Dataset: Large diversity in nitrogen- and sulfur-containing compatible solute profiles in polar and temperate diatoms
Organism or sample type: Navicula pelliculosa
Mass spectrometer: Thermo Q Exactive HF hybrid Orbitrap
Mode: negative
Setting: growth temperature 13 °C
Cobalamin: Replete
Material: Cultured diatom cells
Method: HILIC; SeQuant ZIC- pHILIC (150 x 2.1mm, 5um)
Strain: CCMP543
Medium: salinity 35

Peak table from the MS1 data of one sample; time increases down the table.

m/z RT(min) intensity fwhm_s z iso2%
237.089 9.26 5.7e4 4 - -
252.942 9.26 5.6e4 18 - -
108.039 9.26 5.5e4 17 - -
158.072 9.26 4.9e4 12 - -
94.004 9.26 4.5e4 10 - -
288.909 9.28 1.7e5 12 - -
87.971 9.28 1.2e5 15 - -
154.947 9.28 1.1e5 15 - -
89.969 9.28 8.2e4 29 - -
227.513 9.28 7.1e4 10 - -
107.037 9.28 6.1e4 29 - -
268.902 9.28 5.6e4 11 - -
195.044 9.28 5.1e4 26 - -
151.062 9.28 5.0e4 11 - -
100.039 9.28 4.1e4 9 - -
135.944 9.29 7.1e5 24 - -
130.888 9.29 2.4e5 52 - -
128.891 9.29 2.1e5 56 - -
60.869 9.29 2.0e5 7 - -
173.082 9.29 1.8e5 16 - -
172.957 9.29 1.8e5 15 - -
198.954 9.29 1.3e5 34 - -
61.017 9.29 1.1e5 11 - -
156.056 9.29 6.6e4 19 - -
173.104 9.29 5.6e4 26 - -
197.958 9.29 4.6e4 7 - -
329.923 9.29 4.1e4 8 - -
125.945 9.29 3.9e4 4 - -
115.029 9.29 3.7e4 14 - -
132.019 9.29 3.3e4 4 - -
60.967 9.31 1.2e5 12 - -
336.899 9.31 4.7e4 4 - -
144.869 9.32 6.9e5 75 - -
65.013 9.32 4.0e5 6 - -
136.051 9.32 3.3e5 7 - -
66.009 9.32 2.5e5 5 - -
93.008 9.32 1.6e5 8 - -
108.019 9.32 1.4e5 7 - -
210.078 9.32 1.2e5 9 - -
177.078 9.32 1.2e5 8 - -
283.119 9.32 9.4e4 10 - -
204.089 9.32 8.5e4 5 - -
60.957 9.32 7.4e4 6 - -
158.046 9.32 6.6e4 6 - -
137.046 9.32 6.2e4 7 - -
166.061 9.32 5.5e4 7 - -
141.001 9.32 4.4e4 15 - -
243.100 9.32 3.7e4 7 - -
150.032 9.33 2.1e5 7 - -
227.093 9.33 6.5e4 22 - -
212.960 9.35 1.1e5 6 - -
183.102 9.35 7.7e4 5 - -
61.027 9.35 7.5e4 4 - -
346.872 9.35 6.9e4 33 - -
293.176 9.35 6.5e4 30 - -
202.828 9.35 6.1e4 16 - -
131.045 9.35 5.1e4 18 - -
60.979 9.35 4.8e4 12 - -
186.009 9.35 4.4e4 6 - -
217.108 9.37 1.5e5 13 - -
128.900 9.37 1.2e5 40 - -
257.939 9.37 7.8e4 27 - -
229.108 9.37 4.7e4 18 - -
150.860 9.37 3.6e4 5 - -
60.869 9.38 1.5e5 7 - -
339.874 9.38 7.8e4 12 - -
242.897 9.38 6.7e4 13 - -
304.016 9.38 5.9e4 14 - -
249.055 9.38 5.3e4 13 - -
214.079 9.38 4.9e4 10 - -
250.049 9.38 3.9e4 28 - -
215.068 9.38 3.9e4 10 - -
136.948 9.38 3.9e4 8 - -
194.905 9.38 3.1e4 7 - -
127.075 9.40 3.7e5 12 - -
110.035 9.40 2.0e5 4 - -
145.061 9.40 7.0e4 15 - -
72.008 9.40 4.7e4 17 - -
244.893 9.40 4.1e4 12 - -
164.839 9.41 5.3e5 4 - -
136.862 9.41 5.1e5 46 - -
237.124 9.41 2.9e5 35 - -
148.863 9.41 2.2e5 77 - -
88.987 9.41 2.2e5 16 - -
180.859 9.41 2.1e5 37 - -
123.901 9.41 2.1e5 25 - -
72.992 9.41 1.8e5 5 - -
84.019 9.41 1.6e5 4 - -
105.018 9.41 1.4e5 16 - -
243.926 9.41 1.3e5 5 - -
178.858 9.41 1.3e5 18 - -
177.859 9.41 1.2e5 28 - -
211.931 9.41 1.1e5 13 - -
100.003 9.41 9.2e4 6 - -
168.041 9.41 9.0e4 4 - -
179.860 9.41 8.9e4 13 - -
138.030 9.41 8.4e4 11 - -
156.041 9.41 8.3e4 10 - -
87.019 9.41 8.2e4 6 - -
141.030 9.41 6.8e4 7 - -
